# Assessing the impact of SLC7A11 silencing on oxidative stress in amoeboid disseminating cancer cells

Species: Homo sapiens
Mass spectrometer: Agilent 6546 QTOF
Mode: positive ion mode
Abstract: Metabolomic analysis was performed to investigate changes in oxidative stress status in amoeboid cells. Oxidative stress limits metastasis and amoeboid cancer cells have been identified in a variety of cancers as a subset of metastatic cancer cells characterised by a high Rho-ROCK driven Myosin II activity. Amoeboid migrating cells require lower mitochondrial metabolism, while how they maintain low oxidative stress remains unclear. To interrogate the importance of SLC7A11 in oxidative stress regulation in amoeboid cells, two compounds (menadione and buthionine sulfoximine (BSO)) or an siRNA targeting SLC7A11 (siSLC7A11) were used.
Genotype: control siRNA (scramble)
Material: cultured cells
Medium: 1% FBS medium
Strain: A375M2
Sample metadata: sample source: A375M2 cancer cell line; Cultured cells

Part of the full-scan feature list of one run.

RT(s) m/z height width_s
483 357.975 1.4e4 9
483 632.789 5.9e3 40
484 295.125 1.1e4 5
484 343.986 1.1e4 9
484 277.124 5.2e3 8
485 261.089 1.3e4 7
485 256.153 9.5e3 7
485 224.088 8.4e3 9
485 116.034 5.4e3 6
485 160.096 4.9e3 8
486 631.969 1.4e4 6
486 471.974 1.3e4 7
486 231.083 1.0e4 10
486 418.050 9.2e3 7
486 462.025 9.1e3 5
486 396.895 8.8e3 15
486 376.128 8.6e3 7
486 647.938 7.8e3 6
486 496.166 7.8e3 13
486 341.911 6.6e3 6
486 200.058 5.0e3 5
486 616.004 4.7e3 6
486 326.050 4.7e3 5
487 258.073 1.8e4 9
487 220.127 1.8e4 6
487 477.173 1.5e4 6
487 128.001 1.5e4 7
487 609.990 1.5e4 6
487 254.185 1.2e4 5
487 440.042 1.2e4 6
487 653.136 1.0e4 5
487 110.059 9.8e3 7
487 477.990 8.1e3 6
487 653.953 8.0e3 6
487 675.118 7.9e3 5
487 114.090 7.8e3 4
487 483.190 7.4e3 6
487 420.040 5.7e3 6
487 418.063 5.3e3 6
487 142.086 5.2e3 8
488 113.070 1.6e4 5
488 143.081 1.6e4 6
488 140.106 1.4e4 6
488 239.966 1.1e4 64
488 101.070 7.2e3 5
488 197.127 6.8e3 5
488 153.981 6.7e3 4
488 181.096 5.9e3 5
489 277.095 6.6e3 6
489 136.075 6.3e3 4
489 465.126 5.9e3 10
489 490.158 5.1e3 12
490 631.073 1.9e4 17
490 653.061 1.3e4 4
490 213.534 1.1e4 17
490 807.038 7.7e3 5
490 468.279 5.2e3 7
491 102.091 1.4e4 6
491 410.097 8.0e3 16
492 247.073 8.9e3 14
492 250.151 6.2e3 4
492 521.333 6.2e3 5
492 1512.306 6.1e3 14
492 460.121 5.7e3 17
492 433.607 5.4e3 13
492 1386.868 5.0e3 11
492 188.037 4.9e3 13
492 236.046 4.8e3 14
492 1188.285 4.6e3 12
492 211.070 4.6e3 16
493 417.114 1.7e4 5
493 302.195 1.5e4 7
493 269.056 1.3e4 10
493 1474.358 1.1e4 14
493 433.583 7.5e3 15
493 598.192 6.8e3 12
493 471.203 5.9e3 7
493 1065.194 5.9e3 14
493 145.060 5.6e3 14
493 1117.121 5.6e3 16
493 141.101 5.4e3 8
493 1338.341 5.2e3 12
493 136.038 5.1e3 14
493 433.688 4.9e3 13
493 601.330 4.7e3 6
493 433.638 4.5e3 15
494 373.108 1.5e4 14
494 906.215 1.2e4 14
494 199.070 1.2e4 12
494 433.485 8.8e3 12
494 1043.229 8.5e3 14
494 259.037 6.8e3 10
494 269.074 6.8e3 14
494 156.010 6.2e3 13
494 561.194 6.0e3 11
494 162.021 5.4e3 16
494 1298.896 5.4e3 11
494 872.271 5.1e3 12
494 434.091 4.8e3 7
494 354.164 4.6e3 7
